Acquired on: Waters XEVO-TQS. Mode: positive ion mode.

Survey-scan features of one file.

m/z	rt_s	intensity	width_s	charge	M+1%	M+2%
798.284	354	1.2e7	47	-	-	-
487.411	358	2.4e7	184	-	-	-
139.543	358	1.8e7	82	-	-	-
402.028	358	1.3e7	155	-	-	-
358.953	361	1.6e7	89	-	-	-
401.900	361	1.1e7	51	-	-	-
798.348	361	1.1e7	66	-	-	-
490.099	361	1.1e7	38	-	-	-
799.116	361	1.1e7	16	-	-	-
445.680	361	1.1e7	22	-	-	-
358.569	364	2.2e7	123	-	-	-
144.728	364	2.0e7	114	-	-	-
144.920	364	2.0e7	114	-	-	-
144.984	364	2.0e7	111	-	-	-
144.856	364	1.9e7	120	-	-	-
145.048	364	1.8e7	117	-	-	-
250.976	364	1.4e7	92	-	-	-
250.592	364	1.4e7	89	-	-	-
402.156	364	1.2e7	22	-	-	-
622.142	364	1.1e7	22	-	-	-
252.512	364	1.1e7	28	-	-	-
709.957	364	1.0e7	44	-	-	-
542.199	364	1.0e7	35	-	-	-
267.425	367	2.5e7	123	-	-	-
179.162	367	2.2e7	165	-	-	-
358.761	367	2.1e7	82	-	-	-
358.377	367	2.1e7	114	-	-	-
358.697	367	1.9e7	89	-	-	-
358.249	367	1.8e7	120	-	-	-
356.457	367	1.7e7	82	-	-	-
252.832	367	1.4e7	76	-	-	-
359.017	367	1.3e7	76	-	-	-
252.640	367	1.3e7	85	-	-	-
798.540	367	1.2e7	76	-	-	-
831.247	367	1.2e7	28	-	-	-
686.275	367	1.2e7	54	-	-	-
145.176	367	1.1e7	28	-	-	-
267.489	370	2.8e7	101	-	-	-
178.906	370	2.5e7	161	-	-	-
358.825	370	2.2e7	89	-	-	-
139.671	370	2.2e7	98	-	-	-
358.505	370	2.2e7	89	-	-	-
358.633	370	2.1e7	111	-	-	-
358.313	370	2.0e7	120	-	-	-
358.441	370	2.0e7	123	-	-	-
356.713	370	1.9e7	82	-	-	-
179.226	370	1.7e7	95	-	-	-
250.784	370	1.7e7	85	-	-	-
799.052	370	1.0e7	22	-	-	-
269.858	373	3.4e7	101	-	-	-
269.538	373	2.6e7	127	-	-	-
178.970	373	2.5e7	165	-	-	-
267.361	373	2.3e7	111	-	-	-
144.536	373	1.6e7	114	-	-	-
387.691	373	1.3e7	165	-	-	-
798.732	373	1.2e7	22	-	-	-
621.886	373	1.1e7	41	-	-	-
445.744	373	1.1e7	117	-	-	-
534.327	373	1.1e7	25	-	-	-
252.896	377	1.5e7	104	-	-	-
252.960	377	1.4e7	54	-	-	-
341.607	377	1.2e7	35	-	-	-
341.671	377	1.1e7	32	-	-	-
358.889	380	1.8e7	89	-	-	-
250.720	380	1.5e7	92	-	-	-
534.263	380	1.3e7	54	-	-	-
445.808	380	1.2e7	63	-	-	-
513.589	383	1.5e7	139	-	-	-
252.704	383	1.3e7	76	-	-	-
250.464	383	1.3e7	44	-	-	-
341.479	383	1.2e7	19	-	-	-
341.799	383	1.1e7	32	-	-	-
250.912	386	1.6e7	98	-	-	-
250.400	386	1.4e7	35	-	-	-
252.576	386	1.3e7	57	-	-	-
341.735	386	1.1e7	22	-	-	-
445.872	389	1.2e7	60	-	-	-
401.836	392	1.3e7	85	-	-	-
533.751	392	1.2e7	51	-	-	-
833.231	396	3.4e7	25	-	-	-
831.311	396	3.4e7	25	-	-	-
832.847	396	3.4e7	25	-	-	-
832.463	396	3.4e7	28	-	-	-
685.827	396	3.4e7	38	-	-	-
685.699	396	3.3e7	32	-	-	-
685.507	396	3.3e7	28	-	-	-
833.103	396	3.3e7	28	-	-	-
760.265	396	3.2e7	44	-	-	-
685.635	396	3.2e7	60	-	-	-
832.975	396	3.2e7	28	-	-	-
685.955	396	3.2e7	25	-	-	-
833.359	396	3.2e7	25	-	-	-
685.571	396	3.1e7	82	-	-	-
685.379	396	3.1e7	63	-	-	-
833.551	396	3.1e7	22	-	-	-
757.193	396	3.1e7	25	-	-	-
833.295	396	3.1e7	25	-	-	-
833.743	396	3.0e7	25	-	-	-
833.615	396	3.0e7	25	-	-	-
685.891	396	2.9e7	57	-	-	-
833.871	396	2.9e7	38	-	-	-
833.935	396	2.9e7	25	-	-	-
685.187	396	2.9e7	47	-	-	-
686.083	396	2.9e7	32	-	-	-
833.167	396	2.8e7	32	-	-	-
686.019	396	2.8e7	28	-	-	-
760.393	396	2.8e7	25	-	-	-
833.999	396	2.8e7	32	-	-	-
831.247	396	2.7e7	19	-	-	-
760.329	396	2.7e7	35	-	-	-
760.457	396	2.5e7	28	-	-	-
760.585	396	2.5e7	32	-	-	-
834.063	396	2.5e7	32	-	-	-
760.777	396	2.4e7	32	-	-	-
686.147	396	2.4e7	66	-	-	-
760.905	396	2.4e7	35	-	-	-
834.191	396	2.3e7	22	-	-	-
760.521	396	2.3e7	41	-	-	-
760.841	396	2.1e7	47	-	-	-
683.203	396	2.1e7	44	-	-	-
834.383	396	2.1e7	16	-	-	-
761.289	396	2.0e7	16	-	-	-
686.275	396	2.0e7	32	-	-	-
334.567	396	2.0e7	184	-	-	-
834.575	396	1.9e7	16	-	-	-
761.033	396	1.9e7	60	-	-	-
686.339	396	1.8e7	35	-	-	-
387.819	396	1.8e7	184	-	-	-
609.789	396	1.8e7	130	-	-	-
609.917	396	1.8e7	127	-	-	-
387.755	396	1.7e7	180	-	-	-
834.511	396	1.7e7	16	-	-	-
609.725	396	1.7e7	130	-	-	-
834.767	396	1.7e7	16	-	-	-
686.531	396	1.6e7	32	-	-	-
609.981	396	1.5e7	127	-	-	-
359.465	396	1.5e7	22	-	-	-
761.801	396	1.5e7	16	-	-	-
362.601	396	1.4e7	139	-	-	-
835.023	396	1.4e7	16	-	-	-
709.893	396	1.4e7	177	-	-	-
610.109	396	1.4e7	51	-	-	-
835.151	396	1.3e7	16	-	-	-
761.545	396	1.3e7	16	-	-	-
401.900	396	1.3e7	158	-	-	-
761.865	396	1.3e7	13	-	-	-
401.772	396	1.2e7	79	-	-	-
685.059	399	3.4e7	25	-	-	-
833.039	399	3.2e7	28	-	-	-
760.201	399	3.2e7	44	-	-	-
685.251	399	3.2e7	25	-	-	-
685.315	399	3.1e7	54	-	-	-
833.423	399	3.0e7	32	-	-	-
833.679	399	3.0e7	25	-	-	-
833.487	399	2.9e7	25	-	-	-
760.649	399	2.6e7	28	-	-	-
305.508	399	2.4e7	187	-	-	-
760.713	399	2.3e7	32	-	-	-
388.011	399	2.2e7	180	-	-	-
150.168	399	2.2e7	16	-	-	-
834.255	399	2.0e7	16	-	-	-
760.969	399	2.0e7	38	-	-	-
761.097	399	1.9e7	32	-	-	-
239.839	399	1.8e7	161	-	-	-
150.232	399	1.7e7	16	-	-	-
686.723	399	1.6e7	25	-	-	-
239.775	399	1.6e7	165	-	-	-
686.787	399	1.5e7	22	-	-	-
686.851	399	1.5e7	25	-	-	-
709.829	399	1.4e7	161	-	-	-
835.087	399	1.3e7	16	-	-	-
709.765	399	1.3e7	44	-	-	-
761.673	399	1.3e7	16	-	-	-
750.856	399	1.2e7	44	-	-	-
683.267	402	3.2e7	25	-	-	-
685.123	402	3.0e7	70	-	-	-
685.443	402	2.9e7	47	-	-	-
487.475	402	2.4e7	184	-	-	-
686.211	402	2.1e7	79	-	-	-
150.104	402	2.1e7	19	-	-	-
149.976	402	2.1e7	16	-	-	-
149.720	402	1.9e7	16	-	-	-
761.161	402	1.6e7	16	-	-	-
240.415	402	1.6e7	76	-	-	-
686.659	402	1.5e7	35	-	-	-
150.296	402	1.5e7	16	-	-	-
686.467	402	1.4e7	16	-	-	-
239.711	402	1.3e7	44	-	-	-
402.220	402	1.3e7	120	-	-	-
515.765	402	1.2e7	47	-	-	-
150.040	405	2.5e7	16	-	-	-
387.883	405	2.2e7	180	-	-	-
144.792	405	2.1e7	123	-	-	-
609.661	405	1.9e7	130	-	-	-
609.853	405	1.8e7	133	-	-	-
303.524	405	1.7e7	174	-	-	-
610.045	405	1.7e7	95	-	-	-
388.395	405	1.7e7	168	-	-	-
609.597	405	1.6e7	120	-	-	-
609.533	405	1.6e7	120	-	-	-
609.405	405	1.5e7	35	-	-	-
710.021	405	1.5e7	168	-	-	-
609.469	405	1.5e7	85	-	-	-
388.459	405	1.5e7	165	-	-	-
709.701	405	1.4e7	149	-	-	-
610.237	405	1.4e7	16	-	-	-
709.957	405	1.3e7	79	-	-	-
401.964	405	1.3e7	114	-	-	-
610.173	405	1.3e7	32	-	-	-
388.523	405	1.2e7	25	-	-	-
402.092	408	1.3e7	218	-	-	-
163.161	415	1.8e7	16	-	-	-
162.457	415	1.3e7	16	-	-	-
358.825	418	1.1e7	19	-	-	-
162.777	424	2.6e7	16	-	-	-
162.713	424	2.6e7	16	-	-	-
162.969	424	2.5e7	16	-	-	-
163.033	424	2.4e7	16	-	-	-
162.841	424	2.3e7	16	-	-	-
162.649	424	2.3e7	16	-	-	-
162.905	424	2.2e7	16	-	-	-
162.585	424	2.1e7	16	-	-	-
163.097	424	2.0e7	16	-	-	-
162.521	424	1.8e7	16	-	-	-
274.850	424	1.5e7	16	-	-	-
358.889	424	1.4e7	16	-	-	-
356.649	424	1.1e7	16	-	-	-
179.226	430	1.6e7	47	-	-	-
178.458	430	1.3e7	32	-	-	-
665.729	430	1.1e7	13	-	-	-
150.104	437	2.3e7	117	-	-	-
750.600	437	1.2e7	35	-	-	-
760.649	437	1.0e7	32	-	-	-
324.582	440	2.8e7	16	-	-	-
324.454	440	2.8e7	13	-	-	-
324.646	440	2.7e7	13	-	-	-
324.326	440	2.6e7	13	-	-	-
324.838	440	2.5e7	25	-	-	-
145.048	440	2.1e7	22	-	-	-
233.695	440	2.0e7	13	-	-	-
233.823	440	1.9e7	13	-	-	-
324.710	443	3.0e7	13	-	-	-
324.518	443	3.0e7	13	-	-	-
324.774	443	2.7e7	13	-	-	-
324.390	443	2.6e7	13	-	-	-
322.790	443	2.5e7	13	-	-	-
322.854	443	2.1e7	13	-	-	-
326.502	443	1.9e7	32	-	-	-
326.374	443	1.7e7	35	-	-	-
326.310	443	1.6e7	28	-	-	-
326.694	443	1.5e7	13	-	-	-
235.615	443	1.5e7	13	-	-	-
402.156	443	1.3e7	73	-	-	-
760.713	443	1.2e7	25	-	-	-
178.778	446	2.3e7	165	-	-	-
178.586	446	1.9e7	47	-	-	-
117.973	446	1.6e7	82	-	-	-
534.391	446	1.4e7	101	-	-	-
343.848	446	1.3e7	32	-	-	-
402.284	446	1.1e7	16	-	-	-
446.192	446	1.1e7	44	-	-	-
267.745	449	3.1e7	28	-	-	-
267.681	449	2.9e7	51	-	-	-
267.617	449	2.8e7	28	-	-	-
269.794	449	2.7e7	41	-	-	-
341.671	449	2.7e7	120	-	-	-
269.730	449	2.6e7	41	-	-	-
341.479	449	2.5e7	98	-	-	-
268.065	449	2.5e7	139	-	-	-
341.415	449	2.5e7	123	-	-	-
269.538	449	2.3e7	28	-	-	-
267.553	449	2.3e7	28	-	-	-
269.602	449	2.2e7	28	-	-	-
341.223	449	1.9e7	101	-	-	-
270.050	449	1.9e7	32	-	-	-
343.719	449	1.4e7	32	-	-	-
666.241	449	1.3e7	70	-	-	-
118.101	452	1.9e7	82	-	-	-
118.229	452	1.5e7	38	-	-	-
117.781	452	1.4e7	25	-	-	-
446.064	452	1.3e7	149	-	-	-
118.165	456	1.7e7	82	-	-	-
358.441	456	1.7e7	28	-	-	-
358.761	456	1.7e7	28	-	-	-
358.313	456	1.5e7	28	-	-	-
117.717	456	1.3e7	51	-	-	-
430.190	456	1.2e7	47	-	-	-
343.464	456	1.2e7	25	-	-	-
430.831	456	1.0e7	28	-	-	-
252.640	459	2.4e7	127	-	-	-
269.474	459	2.2e7	32	-	-	-
339.431	459	1.7e7	76	-	-	-
269.346	459	1.4e7	28	-	-	-
445.744	459	1.4e7	28	-	-	-
161.945	459	1.2e7	28	-	-	-
445.872	459	1.2e7	66	-	-	-
162.073	459	1.2e7	22	-	-	-
358.569	462	1.6e7	28	-	-	-
162.009	462	1.2e7	92	-	-	-
252.832	465	2.7e7	120	-	-	-
341.607	465	2.6e7	120	-	-	-
251.104	465	2.4e7	108	-	-	-
341.287	465	2.0e7	101	-	-	-
341.991	465	1.8e7	108	-	-	-
343.528	465	1.4e7	28	-	-	-
252.320	465	1.3e7	98	-	-	-
430.126	465	1.3e7	32	-	-	-
343.399	465	1.2e7	32	-	-	-
750.856	465	1.1e7	22	-	-	-
250.720	468	3.2e7	120	-	-	-
250.912	468	3.2e7	111	-	-	-
250.848	468	3.1e7	130	-	-	-
252.768	468	3.1e7	123	-	-	-
250.656	468	3.0e7	111	-	-	-
252.896	468	3.0e7	104	-	-	-
250.784	468	2.9e7	127	-	-	-
250.976	468	2.8e7	114	-	-	-
250.592	468	2.8e7	127	-	-	-
252.704	468	2.8e7	127	-	-	-
251.040	468	2.7e7	111	-	-	-
252.960	468	2.6e7	127	-	-	-
341.735	468	2.5e7	123	-	-	-
250.528	468	2.5e7	111	-	-	-
252.512	468	2.4e7	111	-	-	-
252.448	468	2.4e7	111	-	-	-
341.799	468	2.4e7	101	-	-	-
250.400	468	2.4e7	108	-	-	-
250.464	468	2.4e7	111	-	-	-
253.024	468	2.2e7	114	-	-	-
339.559	468	2.0e7	89	-	-	-
533.943	468	2.0e7	146	-	-	-
339.623	468	1.9e7	120	-	-	-
339.879	468	1.8e7	108	-	-	-
250.336	468	1.6e7	104	-	-	-
252.384	468	1.6e7	104	-	-	-
253.152	468	1.3e7	25	-	-	-
341.543	471	2.5e7	123	-	-	-
341.351	471	2.3e7	95	-	-	-
341.863	471	2.2e7	130	-	-	-
341.927	471	2.1e7	120	-	-	-
339.495	471	2.0e7	60	-	-	-
339.751	471	1.9e7	82	-	-	-
339.367	471	1.7e7	108	-	-	-
490.291	471	1.4e7	149	-	-	-
341.159	471	1.3e7	32	-	-	-
161.817	471	1.3e7	25	-	-	-
489.587	471	1.2e7	66	-	-	-
252.576	475	2.3e7	127	-	-	-
253.088	475	1.8e7	108	-	-	-
621.886	475	1.8e7	142	-	-	-
665.857	475	1.5e7	142	-	-	-
710.085	475	1.4e7	155	-	-	-
578.426	475	1.2e7	79	-	-	-
144.984	478	3.3e7	28	-	-	-
145.048	478	3.2e7	25	-	-	-
144.728	478	3.1e7	38	-	-	-
144.856	478	3.1e7	38	-	-	-
144.664	478	2.9e7	38	-	-	-
144.792	478	2.9e7	38	-	-	-
144.920	478	2.8e7	70	-	-	-
144.600	478	2.6e7	73	-	-	-
145.112	478	2.6e7	44	-	-	-
324.646	478	2.2e7	47	-	-	-
144.536	478	2.1e7	38	-	-	-
145.176	478	2.1e7	32	-	-	-
324.710	478	2.1e7	41	-	-	-
324.582	478	2.0e7	41	-	-	-
233.887	478	2.0e7	41	-	-	-
324.774	478	1.9e7	54	-	-	-
324.390	478	1.9e7	35	-	-	-
235.807	478	1.9e7	32	-	-	-
233.823	478	1.9e7	79	-	-	-
235.743	478	1.9e7	47	-	-	-
233.631	478	1.9e7	35	-	-	-
233.951	478	1.8e7	22	-	-	-
233.759	478	1.8e7	51	-	-	-
233.567	478	1.8e7	60	-	-	-
235.679	478	1.8e7	47	-	-	-
324.454	478	1.7e7	38	-	-	-
234.015	478	1.7e7	35	-	-	-
621.694	478	1.6e7	133	-	-	-
235.615	478	1.6e7	38	-	-	-
233.695	478	1.6e7	73	-	-	-
235.551	478	1.5e7	32	-	-	-
621.630	478	1.4e7	136	-	-	-
240.415	481	2.8e7	35	-	-	-
149.784	487	2.0e7	123	-	-	-
149.720	487	1.8e7	114	-	-	-
150.296	487	1.7e7	85	-	-	-
578.042	490	1.8e7	234	-	-	-
489.779	490	1.6e7	149	-	-	-
446.000	490	1.3e7	152	-	-	-
710.213	490	1.3e7	82	-	-	-
577.530	490	1.3e7	63	-	-	-
401.772	490	1.2e7	57	-	-	-
162.073	490	1.1e7	57	-	-	-
149.976	494	2.2e7	117	-	-	-
577.850	494	1.8e7	244	-	-	-
621.822	494	1.8e7	142	-	-	-
489.907	494	1.6e7	187	-	-	-
